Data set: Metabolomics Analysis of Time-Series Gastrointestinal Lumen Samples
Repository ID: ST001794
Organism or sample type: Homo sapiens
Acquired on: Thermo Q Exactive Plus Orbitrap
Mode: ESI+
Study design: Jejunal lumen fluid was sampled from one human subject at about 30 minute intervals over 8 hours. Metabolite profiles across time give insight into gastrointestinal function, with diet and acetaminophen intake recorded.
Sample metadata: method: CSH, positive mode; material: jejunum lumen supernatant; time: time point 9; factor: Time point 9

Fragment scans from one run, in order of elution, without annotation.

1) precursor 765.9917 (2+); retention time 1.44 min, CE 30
86.0966:147 104.1074:999 146.9823:145 196.8658:52 313.2748:88 459.2499:827 460.2538:67 518.3237:754 519.3250:67 1013.6597:88

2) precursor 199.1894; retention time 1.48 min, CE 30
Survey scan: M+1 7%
74.0966:14 199.1895:999

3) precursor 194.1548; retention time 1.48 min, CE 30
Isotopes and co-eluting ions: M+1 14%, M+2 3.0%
98.0602:8 135.0445:63 194.1547:999

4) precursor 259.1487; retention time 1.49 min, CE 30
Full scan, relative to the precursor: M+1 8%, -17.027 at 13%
71.5618:932 83.6536:846 101.3252:999

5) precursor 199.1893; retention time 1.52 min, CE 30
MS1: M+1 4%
74.0966:13 100.0762:7 115.0755:7 199.1895:999

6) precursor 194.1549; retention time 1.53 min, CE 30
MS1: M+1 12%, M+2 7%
98.0603:8 135.0446:57 194.1547:999

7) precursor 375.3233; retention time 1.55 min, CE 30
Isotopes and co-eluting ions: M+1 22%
90.9767:354 97.1011:299 99.9917:348 109.1012:473 125.0961:457 144.0945:296 172.1342:490 173.1187:999 228.7597:341 243.0862:374 366.9713:368

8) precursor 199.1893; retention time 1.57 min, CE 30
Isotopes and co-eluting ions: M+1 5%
74.0967:11 84.0893:7 199.1895:999

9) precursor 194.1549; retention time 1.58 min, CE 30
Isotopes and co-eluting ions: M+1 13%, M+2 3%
98.0603:11 135.0446:61 194.1547:999

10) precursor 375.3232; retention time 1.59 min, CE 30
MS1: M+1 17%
107.0859:440 143.8375:411 172.1337:613 173.1178:640 180.8503:386 198.1828:999 198.2014:451

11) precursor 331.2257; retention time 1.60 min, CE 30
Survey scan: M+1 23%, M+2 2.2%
331.2257:999

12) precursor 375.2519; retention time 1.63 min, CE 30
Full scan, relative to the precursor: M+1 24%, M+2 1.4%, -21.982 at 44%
249.1108:13 375.2519:999
